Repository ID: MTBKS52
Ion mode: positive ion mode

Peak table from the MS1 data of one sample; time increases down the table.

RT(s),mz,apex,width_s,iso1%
977,744.729,3.0e1,4,-
977,611.594,6.0e1,5,-
977,472.491,2.9e1,3,-
978,558.513,7.6e1,4,-
978,494.471,5.5e1,6,-
978,513.498,3.2e1,6,-
978,730.762,2.9e1,4,-
978,147.935,1.9e1,5,-
979,443.333,3.9e1,4,-
979,577.542,7.4e1,5,-
979,569.592,7.1e1,4,-
979,158.968,6.1e1,14,-
979,105.957,1.4e1,5,-
980,534.499,8.8e1,6,-
980,512.513,8.2e1,7,-
980,628.569,6.6e1,3,-
980,670.621,6.5e1,8,-
980,115.090,4.5e1,3,-
980,605.590,8.7e1,4,-
980,619.590,7.5e1,8,-
980,413.282,5.6e1,4,-
980,573.503,3.6e1,4,-
980,102.087,3.5e1,7,-
980,754.677,2.2e1,6,-
981,563.517,8.8e1,5,-
981,143.967,4.3e1,9,-
981,529.415,2.9e1,3,-
981,726.677,2.3e1,3,-
981,537.518,5.8e1,5,-
981,714.676,3.9e1,6,-
981,494.828,1.9e1,5,-
982,623.626,9.1e1,4,-
982,690.691,8.3e1,3,-
982,649.638,6.1e1,6,-
982,521.473,4.3e1,4,-
982,110.015,3.4e1,4,-
982,553.538,8.3e1,4,-
982,881.632,5.5e1,4,-
982,693.700,3.4e1,4,-
983,614.559,6.9e1,4,-
983,612.616,5.6e1,3,-
984,664.665,8.6e1,7,-
985,559.515,4.1e1,6,-
985,514.526,4.0e1,5,-
985,498.498,5.9e1,9,-
985,110.024,3.4e1,5,-
985,499.485,2.3e1,5,-
986,605.577,9.1e1,4,-
986,678.671,7.9e1,8,-
986,595.598,8.2e1,3,-
986,508.486,7.6e1,4,-
986,661.639,4.0e1,3,-
987,668.653,4.9e1,7,-
987,682.606,3.3e1,5,-
987,658.616,8.3e1,3,-
987,623.616,8.1e1,5,-
987,383.315,2.2e1,5,-
988,616.581,9.3e1,4,-
988,558.512,4.8e1,5,-
988,529.408,2.5e1,4,-
989,362.924,5.2e1,3,-
989,730.755,2.4e1,4,-
989,537.518,7.1e1,4,-
989,338.323,2.3e1,3,-
990,551.526,6.9e1,3,-
990,705.526,8.5e1,6,-
990,531.485,3.7e1,4,-
990,407.342,3.0e1,6,-
991,103.960,3.4e1,6,-
991,595.579,8.4e1,4,-
991,642.595,8.1e1,8,-
991,637.627,7.9e1,6,-
991,129.990,3.4e1,10,-
992,661.485,8.1e1,4,-
992,692.713,6.0e1,7,-
992,628.574,7.0e1,10,-
992,612.605,6.5e1,4,-
992,556.569,6.1e1,3,-
992,651.629,6.0e1,4,-
992,657.585,4.3e1,6,-
992,493.432,2.3e1,5,-
992,401.927,2.0e1,5,-
993,609.597,9.1e1,7,-
993,184.986,8.2e1,8,-
993,607.600,7.9e1,7,-
993,644.598,7.7e1,4,-
993,694.605,2.9e1,5,-
993,526.526,8.5e1,4,-
993,572.506,5.7e1,4,-
993,686.666,5.7e1,3,-
994,577.544,7.4e1,5,-
994,149.931,2.3e1,7,-
994,143.960,2.0e1,4,-
994,688.675,7.8e1,4,-
994,611.569,5.1e1,4,-
994,702.676,5.0e1,4,-
994,586.502,5.0e1,4,-
994,492.452,3.6e1,5,-
994,147.938,2.7e1,8,-
994,543.428,2.5e1,5,-
995,430.907,8.0e1,3,-
995,512.523,7.5e1,5,-
995,716.715,4.8e1,5,-
995,714.696,4.6e1,5,-
995,478.431,2.6e1,5,-
996,638.623,8.9e1,6,-
996,593.586,8.6e1,7,-
996,506.451,4.7e1,3,-
996,501.381,2.8e1,2,-
996,397.321,5.3e1,7,-
997,676.678,8.4e1,5,-
997,579.547,7.7e1,4,-
997,547.489,5.0e1,5,-
997,102.093,2.5e1,3,-
997,535.481,4.8e1,5,-
997,685.611,2.6e1,3,-
998,514.502,2.7e1,5,-
999,574.536,8.2e1,3,-
999,591.565,8.0e1,5,-
999,633.606,6.5e1,6,-
1000,149.026,4.4e1,4,-
1000,653.673,3.6e1,4,-
1000,987.786,1.5e1,7,-
1000,649.633,6.5e1,4,-
1001,430.920,9.2e1,3,-
1001,597.612,6.5e1,4,-
1001,657.643,3.8e1,4,-
1001,265.969,7.0e1,4,-
1001,685.431,2.9e1,5,-
1002,678.679,8.2e1,2,-
1002,690.691,8.1e1,3,-
1002,640.608,6.3e1,4,-
1002,689.740,2.9e1,4,-
1002,537.515,6.5e1,2,-
1002,146.984,4.8e1,7,-
1002,102.085,3.7e1,7,-
1002,627.474,1.6e1,4,-
1003,605.576,8.0e1,4,-
1003,470.445,3.1e1,7,-
1004,567.565,8.4e1,8,-
1004,362.926,6.6e1,5,-
1004,561.504,6.2e1,6,-
1005,602.561,9.1e1,3,-
1005,621.616,8.1e1,4,-
1005,623.622,6.7e1,6,-
1006,574.540,9.3e1,4,-
1006,579.571,8.5e1,4,-
1007,644.608,9.0e1,20,-
1007,672.641,7.0e1,6,-
1007,600.554,6.9e1,5,-
1008,663.654,5.3e1,7,-
1008,544.481,4.9e1,5,-
1008,734.747,3.2e1,3,-
1008,496.482,6.5e1,6,-
1008,529.416,4.1e1,4,-
1009,538.170,8.3e1,7,-
1009,555.552,5.6e1,4,-
1009,715.679,3.0e1,8,-
1009,533.473,4.7e1,4,-
1009,544.124,3.5e1,2,-
1009,355.271,3.2e1,5,-
1010,595.599,8.4e1,4,-
1010,674.647,8.3e1,7,-
1010,570.576,6.3e1,4,-
1010,542.540,5.7e1,4,-
1010,111.022,3.1e1,4,-
1010,560.513,7.7e1,12,-
1010,498.496,6.7e1,6,-
1010,703.673,3.4e1,6,-
1011,509.479,3.6e1,3,-
1011,696.666,3.1e1,5,-
1011,642.583,7.7e1,6,-
1011,521.479,5.6e1,4,-
1011,470.468,2.9e1,4,-
1011,493.460,2.5e1,5,-
1012,520.490,6.8e1,5,-
1012,675.663,5.8e1,3,-
1012,391.289,4.6e1,3,-
1013,589.541,7.5e1,10,-
1013,498.901,7.2e1,3,-
1013,563.543,7.2e1,5,-
1013,525.518,5.4e1,4,-
1013,710.655,3.5e1,5,-
1013,526.537,9.0e1,5,-
1013,692.697,6.5e1,4,-
1013,541.552,4.7e1,5,-
1013,681.700,3.9e1,4,-
1014,688.660,9.2e1,3,-
1014,678.696,7.9e1,7,-
1014,572.516,6.1e1,3,-
1014,573.507,5.7e1,5,-
1014,665.702,3.6e1,7,-
1014,486.488,2.5e1,5,-
1015,714.666,4.0e1,4,-
1015,478.416,2.4e1,4,-
1015,631.613,6.6e1,5,-
1015,629.587,4.6e1,6,-
1015,491.417,3.3e1,5,-
1015,571.576,3.3e1,5,-
1015,501.402,3.0e1,8,-
1016,614.565,7.9e1,13,-
1016,498.909,6.7e1,4,-
1016,612.598,5.7e1,3,-
1016,371.285,2.1e1,4,-
1016,551.538,7.1e1,6,-
1016,507.466,4.0e1,5,-
1017,575.499,8.5e1,4,-
1017,591.554,8.2e1,3,-
1017,633.609,7.9e1,4,-
1017,525.505,4.7e1,5,-
1017,504.437,3.2e1,7,-
1017,744.733,2.7e1,5,-
1017,647.629,6.5e1,5,-
1018,510.502,8.7e1,7,-
1018,362.927,7.3e1,4,-
1018,537.908,4.1e1,5,-
1018,687.686,3.1e1,4,-
1018,686.644,6.8e1,5,-
1018,728.682,2.8e1,3,-
1019,654.680,3.0e1,4,-
1019,530.824,2.6e1,6,-
1019,644.613,8.9e1,4,-
1019,391.296,3.9e1,6,-
1019,714.753,2.3e1,3,-
1019,724.682,2.1e1,3,-
1019,170.105,1.5e1,5,-
1020,573.520,6.9e1,3,-
1020,561.515,6.6e1,8,-
1020,146.979,4.1e1,7,-
1021,718.726,4.9e1,3,-
1021,667.695,5.1e1,4,-
1021,102.082,2.8e1,6,-
1022,666.794,4.8e1,4,-
1022,696.659,4.1e1,3,-
1022,627.635,2.9e1,4,-
1023,146.986,5.9e1,7,-
1023,393.305,5.3e1,4,-
1023,518.450,4.5e1,5,-
1023,730.696,3.7e1,5,-
1023,719.729,3.0e1,4,-
1023,688.676,9.1e1,4,-
1023,498.500,7.3e1,4,-
1023,631.596,7.3e1,4,-
1023,528.552,7.0e1,5,-
1023,613.526,5.2e1,5,-
1023,326.876,3.9e1,5,-
1023,537.915,3.3e1,4,-
1023,1066.616,2.8e1,4,-
1024,666.657,8.4e1,5,-
1024,561.504,7.6e1,5,-
1024,639.659,5.5e1,5,-
1024,494.470,6.1e1,3,-
1025,510.498,9.3e1,6,-
1025,663.672,7.3e1,4,-
1025,703.691,5.5e1,3,-
1025,516.437,2.7e1,4,-
1025,657.604,5.3e1,5,-
1025,640.562,4.5e1,4,-
1026,700.683,7.8e1,7,-
1026,724.660,4.4e1,3,-
1026,681.705,3.3e1,3,-
1026,584.589,9.0e1,5,-
1027,617.588,7.9e1,5,-
1027,514.495,4.4e1,3,-
1027,721.553,3.4e1,5,-
1027,533.487,5.1e1,6,-
1028,743.491,8.7e1,4,-
1028,484.486,5.4e1,4,-
1028,667.702,4.5e1,4,-
1028,731.496,7.4e1,6,-
1028,537.918,4.5e1,4,-
1028,809.876,3.2e1,6,-
1028,515.399,3.0e1,4,-
1028,454.427,2.5e1,6,-
1029,680.689,8.2e1,5,-
1029,760.764,3.9e1,9,-
1029,559.436,3.0e1,3,-
1029,470.467,4.4e1,7,-
1029,103.957,2.4e1,4,-
1030,670.636,8.4e1,5,-
1030,531.418,8.2e1,3,-
1030,656.586,7.5e1,5,-
1030,645.610,7.3e1,6,-
1030,530.464,3.7e1,5,-
1030,362.927,9.0e1,3,-
1031,511.505,4.9e1,3,-
1031,696.650,6.2e1,8,-
1031,689.653,5.7e1,5,-
1032,666.794,7.2e1,3,-
1032,530.832,4.0e1,5,-
1032,469.919,5.5e1,4,-
1032,742.739,3.4e1,4,-
1033,572.514,6.7e1,5,-
1033,497.466,4.2e1,5,-
1034,555.551,6.4e1,5,-
1034,559.488,5.3e1,3,-
1034,715.689,3.2e1,5,-
1034,617.576,7.5e1,4,-
1034,702.670,7.1e1,4,-
1034,712.676,4.6e1,6,-
1035,603.561,8.3e1,6,-
1035,518.477,7.1e1,10,-
1035,535.498,6.7e1,6,-
1035,482.460,5.2e1,6,-
1035,476.426,2.3e1,6,-
1036,506.460,7.1e1,8,-
1036,710.679,5.8e1,4,-
1036,549.518,8.2e1,5,-
1036,639.666,8.0e1,5,-
1036,663.452,4.1e1,4,-
1036,543.441,3.5e1,4,-
1036,1013.816,2.9e1,4,-
1036,477.416,2.6e1,4,-
1036,834.746,2.3e1,5,-
1037,700.658,7.7e1,10,-
1037,129.987,4.6e1,3,-
1038,653.667,7.7e1,5,-
1038,558.496,6.5e1,7,-
1039,561.503,7.9e1,4,-
1039,729.667,3.1e1,4,-
1039,551.534,9.2e1,6,-
1039,556.562,8.6e1,3,-
1039,671.620,4.6e1,8,-
1040,490.436,3.5e1,3,-
1040,1228.267,2.6e1,4,-
1040,640.612,9.3e1,4,-
1040,681.669,3.6e1,5,-
1040,516.432,2.6e1,6,-
1041,565.542,9.0e1,4,-
1042,647.447,1.8e1,5,-
1042,401.941,4.3e1,4,-
1043,656.619,7.8e1,5,-
1043,149.933,1.9e1,3,-
1043,906.817,5.6e1,7,-
1043,974.816,4.9e1,7,-
1043,1006.742,2.9e1,8,-
1043,454.434,2.8e1,5,-
1044,601.545,6.7e1,6,-
1044,615.561,6.3e1,5,-
1044,504.456,5.4e1,12,-
1046,639.655,6.1e1,5,-
1046,765.454,8.8e1,4,-
1046,642.599,8.3e1,6,-
1046,476.436,2.9e1,4,-
1046,464.446,2.1e1,6,-
1047,661.641,7.4e1,4,-
1047,659.637,7.5e1,8,-
1048,687.642,5.5e1,3,-
1048,519.456,3.6e1,4,-
1049,599.550,6.9e1,3,-
1049,516.439,3.7e1,3,-
1049,102.092,2.8e1,6,-
1049,549.526,7.8e1,4,-
1049,515.404,3.7e1,3,-
1050,406.342,4.9e1,5,-
1050,611.633,7.8e1,4,-
1050,615.553,7.1e1,4,-
1050,535.499,6.7e1,4,-
1050,494.471,6.1e1,4,-
1051,734.805,6.0e1,4,-
1051,545.460,5.3e1,4,-
1051,129.991,4.6e1,11,-
1051,1225.311,4.6e1,4,-
1052,577.528,9.2e1,5,-
1052,532.489,7.6e1,9,-
1052,523.490,5.5e1,4,-
1052,613.526,4.9e1,3,-
1052,425.381,3.1e1,4,-
1053,681.687,4.4e1,4,-
1053,466.445,3.5e1,5,-
1053,506.471,6.2e1,6,-
1053,629.582,6.0e1,3,-
1053,521.486,5.3e1,5,-
1054,496.483,7.8e1,6,-
1054,959.557,4.9e1,4,-
1054,557.544,3.8e1,5,-
1055,617.581,7.1e1,5,-
1055,586.543,7.9e1,4,-
1056,541.537,5.0e1,4,-
1056,715.702,2.7e1,4,-
1056,129.989,4.5e1,4,-
1056,708.702,4.3e1,4,-
1057,1227.270,9.2e1,6,-
1057,760.796,3.7e1,4,-
1058,591.559,8.7e1,4,-
1058,635.625,8.1e1,3,-
1058,673.902,7.7e1,7,-
1058,605.558,6.6e1,6,-
1059,595.590,8.0e1,3,-
1059,537.911,6.5e1,3,-
1059,1006.770,4.7e1,8,-
1059,984.812,2.6e1,4,-
1060,1111.755,4.8e1,4,-
1060,567.927,3.6e1,6,-
1060,907.813,6.5e1,7,-
1060,431.911,4.6e1,6,-
1061,1518.667,7.8e1,4,-
1061,656.609,6.0e1,4,-
1061,1790.573,4.9e1,5,-
1061,706.695,5.9e1,5,-
